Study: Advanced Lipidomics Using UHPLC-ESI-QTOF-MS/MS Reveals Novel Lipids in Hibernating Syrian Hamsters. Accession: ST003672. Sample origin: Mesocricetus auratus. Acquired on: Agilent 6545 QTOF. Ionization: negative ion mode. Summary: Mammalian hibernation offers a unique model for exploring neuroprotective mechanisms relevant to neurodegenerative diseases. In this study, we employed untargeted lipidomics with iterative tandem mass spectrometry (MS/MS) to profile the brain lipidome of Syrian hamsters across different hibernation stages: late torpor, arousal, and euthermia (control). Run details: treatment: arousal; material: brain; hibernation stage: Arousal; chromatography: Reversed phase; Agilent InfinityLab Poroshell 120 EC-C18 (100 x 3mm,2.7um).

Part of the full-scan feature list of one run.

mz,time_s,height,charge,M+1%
834.576,485,1.3e4,1,52
902.602,489,6.0e3,1,57
860.591,489,7.9e3,1,51
847.529,491,6.2e3,1,36
928.528,491,5.3e3,1,59
764.523,492,7.5e4,1,41
846.525,492,1.4e4,-,-
740.522,506,6.0e3,1,44
473.400,506,1.4e5,1,31
746.513,510,1.1e5,1,46
828.515,510,1.8e4,1,46
886.607,510,1.1e4,1,59
910.518,510,7.0e3,1,50
863.564,517,5.9e3,1,53
936.533,523,5.5e3,1,53
772.528,523,9.0e4,1,45
854.531,523,1.4e4,1,51
805.578,525,1.4e4,1,47
778.560,525,1.2e4,1,52
836.591,525,4.9e3,-,-
828.599,525,6.0e3,1,50
742.583,526,4.4e4,1,44
802.604,526,9.7e3,1,52
748.527,530,6.9e3,1,51
599.500,534,3.5e4,1,38
572.480,535,1.5e4,1,36
804.515,535,1.1e4,1,49
650.497,535,1.1e4,1,40
1116.260,535,6.8e3,1,94
596.526,535,1.5e5,1,34
722.513,535,6.7e4,1,39
313.077,535,9.8e3,-,-
536.504,536,9.5e3,-,-
622.519,536,6.2e3,1,39
165.040,536,7.8e3,1,15
223.028,537,3.7e4,1,17
239.059,537,2.1e4,1,23
871.615,541,1.6e4,1,48
953.617,541,7.7e3,-,-
789.613,541,9.6e4,1,45
